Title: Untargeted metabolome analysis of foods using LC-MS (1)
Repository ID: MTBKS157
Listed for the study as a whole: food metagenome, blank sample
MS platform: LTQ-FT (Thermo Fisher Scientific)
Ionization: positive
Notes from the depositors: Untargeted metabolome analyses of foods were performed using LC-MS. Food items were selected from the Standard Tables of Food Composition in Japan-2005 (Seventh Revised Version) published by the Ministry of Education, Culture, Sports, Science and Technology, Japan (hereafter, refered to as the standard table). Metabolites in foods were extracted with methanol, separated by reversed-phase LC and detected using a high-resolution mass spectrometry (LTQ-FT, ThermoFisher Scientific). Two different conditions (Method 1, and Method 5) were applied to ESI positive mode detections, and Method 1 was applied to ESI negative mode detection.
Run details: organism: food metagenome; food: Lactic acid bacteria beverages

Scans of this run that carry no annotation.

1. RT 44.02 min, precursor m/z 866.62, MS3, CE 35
719.478 3
838.600 100
849.599 3

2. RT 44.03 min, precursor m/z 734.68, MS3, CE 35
227.216 11
233.061 9
244.163 73
357.366 18
391.436 8
408.070 33
444.444 5
453.451 5
505.308 4
517.337 8
532.665 5
539.391 8
562.347 9
595.651 23
604.475 64
605.378 14
613.086 28
638.520 5
648.091 5
649.568 7
653.116 7
659.600 4
661.807 8
696.666 4
712.618 8
716.541 18
725.490 100
726.350 16

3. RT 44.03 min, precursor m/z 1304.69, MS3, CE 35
461.227 2
484.354 4
486.429 3
502.571 3
617.391 28
696.523 5
704.609 3
727.996 3
746.374 13
761.518 4
764.398 10
817.620 22
843.461 3
861.527 34
879.588 2
906.508 7
930.602 5
1033.750 3
1042.590 16
1043.570 9
1060.507 100
1061.115 8
1061.744 28
1158.706 3
1172.741 2
1269.524 6
1286.856 23
1287.853 8

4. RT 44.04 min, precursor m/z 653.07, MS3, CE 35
244.202 10
244.962 4
399.242 3
463.146 4
497.655 5
502.257 3
522.201 6
530.958 100
531.660 3
532.452 7
559.311 11
579.803 2
580.702 4
590.662 2
610.521 5
635.123 6
643.990 14

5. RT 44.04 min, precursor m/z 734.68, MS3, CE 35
226.990 4
233.236 4
238.078 4
244.109 10
340.067 6
341.525 7
357.523 9
408.206 10
413.381 8
482.481 10
500.377 10
522.393 10
530.920 15
547.953 2
562.313 6
595.332 10
604.233 33
605.105 6
613.076 6
617.866 3
645.809 3
652.776 12
661.168 8
679.123 15
696.299 5
716.649 11
725.487 100
726.350 3

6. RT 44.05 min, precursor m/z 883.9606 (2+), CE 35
300.112 6
463.304 11
531.243 7
653.121 75
689.512 6
696.398 7
707.480 20
708.483 12
734.692 100
735.531 12
762.758 6
784.080 22
811.567 8
1060.701 48
1061.634 41
1062.664 7
1208.762 6
1209.679 8
1304.716 76
1305.686 68
1306.744 20
1323.626 7
1324.705 7
1410.796 6
1468.694 8
1523.755 49
1524.879 39
1525.899 14

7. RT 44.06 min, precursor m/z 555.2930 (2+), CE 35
245.160 31
246.166 3
482.020 12
489.260 21
490.274 4
522.390 8
523.455 4
550.550 2
621.451 34
622.411 11
865.522 100
866.566 45
867.497 3

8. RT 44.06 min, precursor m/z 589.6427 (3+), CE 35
201.006 4
244.245 7
255.071 4
300.044 9
435.813 4
463.220 10
464.227 4
523.232 10
531.078 19
575.446 3
604.629 5
644.177 3
653.130 100
654.009 7
662.459 3
706.066 6
707.295 4
708.433 3
734.712 78
735.608 5
753.695 19
762.649 94
763.523 7
783.922 30
784.581 31
810.934 5
811.638 6
1060.572 3

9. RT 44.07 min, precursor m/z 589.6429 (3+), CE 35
173.091 3
201.015 5
244.187 12
255.007 3
300.167 6
418.272 4
435.253 4
463.146 13
464.295 2
521.854 4
531.035 17
580.155 4
644.129 3
652.914 85
653.548 36
662.613 4
681.286 3
706.340 5
707.504 9
734.654 91
748.395 3
753.603 15
762.629 100
784.161 63
811.290 7
861.573 3
1060.554 4
1061.518 2

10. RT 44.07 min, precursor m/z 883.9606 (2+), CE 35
300.111 8
463.254 10
531.162 8
653.593 100
654.499 10
690.469 8
707.532 19
708.564 14
725.969 11
734.866 94
735.673 59
784.443 12
785.365 10
867.107 9
1060.828 25
1061.725 42
1062.651 25
1208.725 9
1209.768 12
1304.877 26
1305.781 61
1306.789 58
1307.839 12
1324.723 8
1469.071 10
1524.748 44
1525.737 55
1526.820 15

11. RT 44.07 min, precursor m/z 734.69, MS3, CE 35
217.242 3
244.123 29
245.226 5
386.279 9
390.460 5
399.242 3
408.375 31
453.492 6
477.278 8
530.930 8
541.305 3
556.669 7
559.524 4
595.693 32
604.635 100
605.629 16
608.790 2
618.395 5
634.977 19
649.408 4
653.503 34
661.824 9
696.641 8
725.824 77
726.451 6
727.342 5

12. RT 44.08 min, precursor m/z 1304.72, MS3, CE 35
405.474 3
502.571 6
534.404 6
591.538 3
617.341 21
649.075 8
696.632 6
728.726 4
746.547 19
771.452 5
817.448 8
833.424 3
843.637 5
861.573 37
920.470 5
945.849 4
948.521 14
963.992 3
1015.468 7
1033.462 4
1042.711 14
1043.642 18
1060.531 100
1061.555 51
1176.606 6
1189.970 3
1286.687 30
1287.685 7

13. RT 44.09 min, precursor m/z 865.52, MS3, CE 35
533.447 2
593.572 3
604.651 2
621.429 6
702.467 2
837.567 100
848.236 3
848.892 3

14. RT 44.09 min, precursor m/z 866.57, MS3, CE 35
551.576 3
621.624 3
719.450 3
821.612 3
822.727 2
837.653 25
838.663 100
849.407 4

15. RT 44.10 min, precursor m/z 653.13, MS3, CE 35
217.267 16
218.190 2
227.324 2
244.357 23
245.314 8
365.321 10
502.502 2
522.376 7
530.981 100
531.853 5
542.357 9
559.433 6
617.523 5
635.508 3

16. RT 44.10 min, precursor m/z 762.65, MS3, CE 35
399.457 12
509.465 17
550.920 13
579.098 8
582.089 10
617.034 20
617.647 15
631.263 23
632.777 14
640.357 36
640.972 19
645.590 11
647.566 14
667.666 28
680.784 70
681.702 17
690.362 15
699.499 18
703.939 21
706.043 20
713.083 100
726.126 14
739.287 10
740.357 14
744.951 12
748.481 78
749.207 55
750.895 12

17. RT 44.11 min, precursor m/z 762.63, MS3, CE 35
244.935 29
500.616 11
506.949 13
531.938 15
543.287 11
550.057 13
559.257 11
590.536 11
609.376 17
613.076 47
617.376 8
622.439 49
631.496 54
638.644 11
640.543 9
661.544 12
679.020 8
680.940 100
703.755 66
704.607 9
707.664 26
712.847 51
739.566 21
744.574 27
747.473 23
748.519 59
749.194 56
754.065 12

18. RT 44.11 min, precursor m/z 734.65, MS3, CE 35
234.442 22
244.175 32
245.175 97
260.899 46
365.533 61
408.100 54
525.306 32
535.373 30
559.598 53
604.529 100
617.745 48
661.489 59
696.231 64
725.542 28

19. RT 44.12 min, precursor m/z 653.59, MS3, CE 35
217.292 3
233.458 2
244.238 5
245.098 21
357.273 3
497.360 4
522.339 8
531.071 42
531.750 100
543.499 7
610.301 2

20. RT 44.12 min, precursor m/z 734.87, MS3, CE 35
281.579 5
408.163 11
409.608 12
461.024 11
462.892 14
530.965 24
559.097 39
605.239 100
626.842 12
648.555 28
696.600 7
712.069 16

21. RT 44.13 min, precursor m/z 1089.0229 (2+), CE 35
415.272 4
855.122 4
960.260 4
1041.168 4
1047.033 18
1047.659 19
1053.368 20
1062.312 100
1071.071 8
1071.726 5
1708.783 5
1744.864 6
1917.046 11
1925.893 4
1933.226 5
1943.259 10
1958.536 7
1965.961 16
1968.912 11
1969.566 6
1972.647 18
1978.578 5
1981.886 25
1985.514 6
1986.756 12
1990.909 5
1992.517 5
1995.532 11

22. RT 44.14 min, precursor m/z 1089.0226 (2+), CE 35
923.512 7
978.294 10
1047.047 58
1053.009 28
1062.147 100
1071.062 17
1708.889 7
1744.808 7
1873.618 7
1877.513 10
1915.268 9
1916.125 12
1931.533 33
1935.209 12
1937.536 15
1947.566 22
1953.130 7
1957.007 20
1960.487 16
1963.104 9
1969.115 11
1980.499 91
1984.750 15
1986.993 8
1989.591 36
1991.649 26
1996.594 62
1998.031 20

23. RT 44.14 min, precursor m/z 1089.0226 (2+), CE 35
924.422 3
960.296 4
978.667 4
1047.599 29
1048.316 10
1053.492 12
1054.220 4
1062.659 100
1071.576 16
1709.815 4
1745.775 5
1873.602 5
1911.002 17
1928.839 13
1933.442 3
1947.321 4
1951.317 4
1965.325 6
1967.494 5
1968.740 13
1972.515 5
1981.446 10
1983.315 8
1986.962 3
1988.861 25
1992.158 18
1994.625 8
1997.692 5

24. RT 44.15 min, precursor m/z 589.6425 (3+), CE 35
243.937 9
255.174 5
300.122 17
435.281 9
463.094 11
522.162 6
522.947 7
530.977 15
578.320 4
643.943 7
652.566 15
653.228 100
662.556 6
707.349 8
725.866 7
734.461 84
735.104 49
744.788 6
754.033 10
762.411 90
763.044 33
764.215 4
775.360 4
783.938 45
784.598 32
811.274 19
1061.165 5
1754.715 7

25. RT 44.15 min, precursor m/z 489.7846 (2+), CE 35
326.269 45
635.258 2
653.382 100
750.322 3

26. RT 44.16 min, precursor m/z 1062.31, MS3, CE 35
415.350 29
535.334 11
679.078 13
730.037 10
747.520 18
780.980 9
790.202 16
798.465 11
836.912 12
846.372 44
849.427 10
855.013 34
865.618 14
890.025 14
920.660 13
923.429 26
924.558 13
939.349 34
942.396 44
946.229 16
948.151 27
951.248 28
957.259 19
960.167 78
996.900 20
1031.349 23
1035.125 21
1044.453 100

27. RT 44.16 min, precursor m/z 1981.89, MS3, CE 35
1827.560 17
1877.069 11
1902.437 44
1911.991 10
1915.532 19
1932.068 17
1934.327 11
1935.607 11
1940.014 11
1941.032 56
1946.690 14
1951.117 19
1952.440 26
1953.935 13
1956.887 100
1960.507 23
1962.033 14
1963.066 37
1964.200 11
1966.279 21
1967.327 61
1968.340 13
1969.522 14
1972.529 14
1973.742 13
1976.615 36
1978.970 11
1979.623 11

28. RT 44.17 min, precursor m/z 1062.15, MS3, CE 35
325.560 14
415.224 29
505.225 55
507.750 16
679.582 19
758.390 31
770.690 14
789.510 52
808.518 24
810.330 6
845.838 58
892.065 8
894.698 7
900.126 30
911.513 8
923.463 28
951.382 28
957.181 54
959.231 8
960.029 20
966.695 12
969.655 22
987.863 29
989.835 14
1015.266 23
1031.125 100
1044.102 44
1052.996 15

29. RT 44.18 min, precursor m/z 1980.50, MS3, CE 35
1839.198 6
1852.641 19
1859.116 6
1864.550 5
1865.925 9
1876.823 9
1882.164 36
1885.262 55
1897.351 5
1899.276 11
1904.929 12
1907.576 18
1917.446 12
1920.488 12
1926.930 7
1927.872 6
1936.274 8
1946.365 10
1954.379 5
1956.649 29
1957.967 100
1959.255 15
1966.081 19
1967.870 9
1970.043 19
1971.512 13
1973.735 16
1976.005 9

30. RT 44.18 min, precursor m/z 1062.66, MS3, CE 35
326.418 15
405.447 34
536.593 36
680.009 38
697.115 17
704.604 35
763.149 33
787.028 39
808.310 28
809.322 31
824.569 24
837.458 32
846.530 47
855.701 88
857.592 15
883.420 16
885.718 15
891.480 29
903.941 43
923.229 26
924.652 41
946.643 20
951.658 64
960.521 55
997.192 23
1031.965 57
1035.970 18
1044.497 100

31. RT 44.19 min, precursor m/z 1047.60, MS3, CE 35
359.049 29
394.521 33
415.220 34
604.026 36
716.944 8
743.816 13
765.478 29
772.354 13
783.110 46
784.345 48
808.830 13
813.318 24
831.482 31
840.229 100
869.601 6
885.754 34
889.148 9
924.198 12
927.994 22
932.831 16
936.546 66
942.420 38
945.569 90
1001.470 19

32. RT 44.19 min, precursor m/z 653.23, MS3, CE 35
364.257 8
520.450 19
530.972 100
580.108 57
605.038 17
609.505 8
644.524 16

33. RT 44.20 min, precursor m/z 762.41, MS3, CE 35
372.209 13
408.056 9
445.433 9
618.190 42
626.445 20
631.111 28
640.617 9
652.742 17
681.067 9
694.970 9
703.851 34
704.556 54
705.625 27
712.979 9
713.846 17
734.876 5
739.490 30
744.409 13
746.648 7
747.793 20
748.631 100
752.671 9

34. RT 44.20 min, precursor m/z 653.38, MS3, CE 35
340.104 2
453.110 10
495.112 2
522.206 6
523.291 5
539.692 2
540.615 3
590.494 3
600.336 3
607.810 2
618.487 12
635.373 100
636.479 40

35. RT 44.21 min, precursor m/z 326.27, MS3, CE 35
195.107 5
213.176 7
229.245 100

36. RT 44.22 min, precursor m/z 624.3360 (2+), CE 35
322.242 32
435.455 40
453.928 9
501.401 7
510.312 59
511.025 18
524.074 6
532.885 7
541.892 19
548.453 9
568.308 7
606.609 7
662.509 36
663.527 8
682.371 6
741.396 11
791.602 9
795.400 29
796.407 8
813.595 11
906.545 100
907.589 20
908.428 25
909.475 7
926.590 17
1019.613 28
1046.825 6
1064.700 29

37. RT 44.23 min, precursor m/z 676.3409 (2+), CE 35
263.208 16
376.182 15
480.081 3
527.470 4
562.322 11
562.970 7
588.306 7
594.124 9
601.570 3
611.010 10
657.474 5
658.303 5
666.745 3
667.585 3
714.560 3
751.313 3
764.523 5
861.452 15
862.586 3
960.548 17
961.579 7
976.599 28
977.655 12
1089.552 100
1090.639 47
1123.638 10
1124.659 4
1220.721 5

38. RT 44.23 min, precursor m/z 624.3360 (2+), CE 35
322.225 45
323.645 11
341.797 10
427.968 11
435.438 28
453.858 11
510.558 100
532.844 23
533.551 16
541.822 35
542.478 14
548.432 13
606.401 9
662.478 44
663.489 18
741.520 17
791.608 11
795.381 45
796.563 16
890.230 10
906.559 96
907.643 48
908.430 32
909.411 12
1019.685 35
1020.673 12
1064.587 34
1065.697 15

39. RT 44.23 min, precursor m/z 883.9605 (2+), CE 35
445.482 9
530.972 8
595.574 7
653.138 40
689.542 9
696.617 9
703.616 10
707.501 15
734.630 100
735.533 13
784.118 19
787.512 7
810.607 7
811.414 13
866.377 9
922.470 7
963.501 10
1049.780 7
1060.414 32
1061.448 36
1071.472 10
1208.762 12
1304.645 97
1305.667 49
1324.058 11
1523.746 51
1524.880 36
1760.324 24

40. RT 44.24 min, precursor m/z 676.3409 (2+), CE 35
263.115 27
264.051 4
328.323 3
376.237 21
377.322 4
545.590 4
562.495 34
588.437 7
594.153 10
611.124 9
648.335 3
667.549 7
714.411 5
764.517 4
765.506 3
861.473 17
862.599 7
960.481 16
961.533 11
976.549 33
977.626 21
978.468 4
1089.585 100
1090.597 63
1091.582 18
1123.660 10
1124.678 7
1220.999 4

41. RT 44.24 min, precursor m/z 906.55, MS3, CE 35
436.942 4
472.522 4
585.153 3
592.549 2
626.431 6
662.755 8
741.546 4
742.387 4
759.392 5
773.785 20
791.562 100
861.518 6
862.717 3
888.977 16
889.701 42

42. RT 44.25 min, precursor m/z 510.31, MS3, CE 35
147.929 18
229.093 26
322.209 29
341.639 35
359.142 6
365.367 18
419.178 100
427.849 15
435.564 59
438.185 12
453.804 32
455.289 12
456.530 13
472.427 10
487.343 12

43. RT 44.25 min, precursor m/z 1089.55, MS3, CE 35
337.661 6
371.406 6
520.445 7
524.210 5
551.545 6
559.099 6
585.469 10
592.335 6
615.502 6
627.503 14
645.497 20
686.734 13
696.425 9
714.522 100
746.514 11
764.644 25
799.668 12
827.240 5
843.670 5
845.567 86
861.579 30
958.912 11
960.764 8
1002.524 6
1013.670 10
1020.609 7
1061.389 14
1071.508 55

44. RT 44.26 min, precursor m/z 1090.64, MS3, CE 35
309.111 8
372.200 7
450.234 15
519.869 23
616.425 16
618.463 27
631.341 7
695.835 20
696.459 6
697.491 16
714.694 72
715.555 92
747.458 22
829.818 14
830.562 7
845.418 31
846.425 97
862.591 71
865.477 12
876.402 29
914.047 8
948.299 10
959.566 21
960.949 13
1014.642 7
1021.707 8
1062.878 25
1072.610 100

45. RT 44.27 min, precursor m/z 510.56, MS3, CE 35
166.123 23
209.224 12
228.142 10
306.500 8
316.018 5
322.290 5
340.135 7
341.647 11
358.180 73
370.554 9
405.211 18
410.348 100
414.008 16
419.459 33
427.805 15
428.449 29
435.537 33
437.198 15
455.107 18
492.837 8
501.456 57

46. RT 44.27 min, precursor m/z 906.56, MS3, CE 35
282.424 4
322.358 7
341.180 2
480.508 5
515.533 5
564.856 7
567.512 6
585.604 14
644.858 3
662.026 3
662.637 42
663.244 11
714.612 10
724.612 5
741.374 25
759.542 8
773.597 12
791.619 100
871.811 5
888.544 11
889.728 20
890.551 10

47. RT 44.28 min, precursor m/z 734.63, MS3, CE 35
244.087 100
549.398 33
612.789 22
632.718 38
652.904 51
661.797 51

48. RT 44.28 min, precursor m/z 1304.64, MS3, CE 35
463.270 10
746.534 28
764.581 22
1060.419 100
1061.085 11
1287.905 28

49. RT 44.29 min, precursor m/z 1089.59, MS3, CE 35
520.536 7
551.313 9
601.576 8
617.389 13
645.742 8
714.497 100
730.737 5
746.158 4
746.940 5
764.422 10
827.580 9
843.548 7
845.550 74
861.490 46
871.632 8
875.714 8
893.154 6
893.780 7
926.700 8
958.675 8
960.463 10
972.960 6
992.491 6
1020.721 11
1043.315 7
1061.296 5
1061.935 9
1071.568 60

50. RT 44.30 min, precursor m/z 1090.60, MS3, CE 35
361.069 9
458.315 11
490.456 10
518.469 18
551.313 12
618.573 9
669.372 16
712.744 10
714.473 100
715.454 70
746.387 14
747.429 31
759.352 10
765.585 12
798.664 13
845.532 100
846.496 64
861.628 55
862.608 35
871.556 9
909.521 11
959.808 10
973.614 14
993.585 14
1044.799 10
1062.542 34
1071.596 28
1072.691 74

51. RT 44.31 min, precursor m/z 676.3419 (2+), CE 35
263.168 17
376.231 14
545.466 2
553.498 3
562.525 21
588.419 5
589.613 2
594.264 10
610.889 7
611.509 2
667.425 2
714.378 3
751.478 3
764.404 4
765.556 2
861.459 12
862.477 3
879.671 2
880.470 2
958.646 2
960.598 11
961.607 5
976.519 30
977.531 9
1089.575 100
1090.633 40
1123.554 7
